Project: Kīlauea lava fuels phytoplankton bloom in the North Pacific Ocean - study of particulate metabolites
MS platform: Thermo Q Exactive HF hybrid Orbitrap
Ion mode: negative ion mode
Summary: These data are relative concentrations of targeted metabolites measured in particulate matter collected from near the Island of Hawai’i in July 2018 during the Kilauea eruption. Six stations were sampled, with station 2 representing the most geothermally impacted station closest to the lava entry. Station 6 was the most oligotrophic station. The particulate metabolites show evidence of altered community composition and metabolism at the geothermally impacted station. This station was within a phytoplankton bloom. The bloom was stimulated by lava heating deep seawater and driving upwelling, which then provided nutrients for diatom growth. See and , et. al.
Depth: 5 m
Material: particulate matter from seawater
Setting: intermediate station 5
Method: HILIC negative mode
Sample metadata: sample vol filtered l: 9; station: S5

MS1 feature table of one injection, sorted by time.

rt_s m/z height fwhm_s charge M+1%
342 279.0393 1.0e5 24 - -
342 428.8374 9.7e4 18 - -
343 377.1429 8.2e4 10 - -
343 212.8721 5.5e4 6 - -
343 203.8687 4.9e4 6 - -
344 61.0359 1.5e5 62 - -
344 251.0787 1.3e5 25 - -
344 194.9395 9.9e4 34 - -
344 87.0076 6.6e4 19 - -
344 170.0816 5.4e4 7 - -
344 116.9490 4.6e4 4 - -
345 155.9462 1.8e5 44 - -
345 281.2490 8.2e4 23 - -
345 129.0912 6.3e4 10 - -
346 310.9025 1.4e5 39 - -
346 311.1693 1.2e5 40 - -
347 109.0397 1.5e5 10 - -
347 313.9315 8.3e4 21 - -
347 98.0236 8.0e4 16 - -
348 214.0804 2.6e5 23 - -
349 286.9124 1.3e5 38 - -
350 173.9569 2.4e5 41 - -
350 61.0270 1.9e5 22 - -
350 61.0361 1.5e5 18 - -
350 61.0092 1.3e5 30 - -
350 243.0623 9.5e4 22 - -
350 233.9244 8.2e4 6 - -
350 206.0467 6.7e4 8 - -
351 292.8919 2.3e5 41 - -
352 164.0711 2.9e5 21 - -
352 212.8717 6.4e4 12 - -
353 169.0170 6.5e4 9 - -
354 60.9668 1.2e5 14 - -
354 192.9110 1.0e5 53 - -
354 172.1211 6.4e4 14 - -
354 206.1629 5.9e4 7 - -
355 174.9541 1.6e5 15 - -
355 61.0042 1.1e5 15 - -
355 132.9834 5.8e4 10 - -
356 232.9247 3.5e5 42 - -
356 426.8389 8.5e4 38 - -
356 222.9697 5.9e4 11 - -
357 238.1087 8.2e4 14 - -
357 136.9358 6.6e4 12 - -
357 211.2825 4.7e4 4 - -
358 124.9904 9.6e4 44 - -
358 283.6299 7.2e4 26 - -
359 60.8695 3.4e5 14 - -
359 473.2835 1.1e5 41 - -
363 109.0397 1.8e5 6 - -
365 270.9428 1.5e5 32 - -
365 60.9570 1.5e5 12 - -
366 424.9015 1.5e5 35 - -
368 227.7594 1.2e5 12 - -
368 325.1849 6.6e4 16 - -
369 137.0266 9.0e4 28 - -
370 95.9830 3.3e5 34 - -
371 60.9475 1.9e5 45 - -
372 212.9505 2.9e5 30 - -
372 284.0248 8.7e4 18 - -
372 169.8333 7.2e4 8 - -
372 230.9488 6.0e4 7 - -
372 105.9349 5.0e4 7 - -
373 167.8360 7.7e4 7 - -
374 156.9957 6.6e4 7 - -
375 60.9739 1.1e5 27 - -
375 116.9491 7.2e4 7 - -
376 61.0097 9.3e4 18 - -
377 411.0908 6.4e4 7 - -
378 238.1280 2.2e5 97 - -
378 239.1131 8.1e4 40 - -
379 206.0464 5.7e4 6 - -
380 269.9461 1.4e5 16 - -
380 235.9537 8.1e4 24 - -
381 347.9237 1.4e5 31 - -
381 308.0651 5.9e4 7 - -
382 81.9520 1.4e5 31 - -
383 283.6296 8.3e4 43 - -
383 92.0243 7.5e4 9 - -
383 170.0817 6.6e4 7 - -
384 96.9838 2.1e5 42 - -
385 132.8670 8.4e4 7 - -
386 227.7578 1.3e5 55 - -
386 61.0170 1.3e5 25 - -
387 348.9204 1.3e5 17 - -
387 292.8919 8.3e4 15 - -
387 210.9317 7.8e4 10 - -
388 61.0358 1.3e5 9 - -
388 366.0354 7.2e4 6 - -
389 192.9109 6.2e4 15 - -
390 61.0094 1.1e5 11 - -
390 112.9981 6.2e4 9 - -
390 214.0817 2.5e5 12 - -
390 281.2490 8.1e4 21 - -
392 311.1693 1.0e5 28 - -
394 61.0270 2.0e5 34 - -
394 60.9740 1.2e5 19 - -
394 71.0126 6.4e4 7 - -
395 196.9033 6.3e4 8 - -
396 60.9744 1.1e5 21 - -
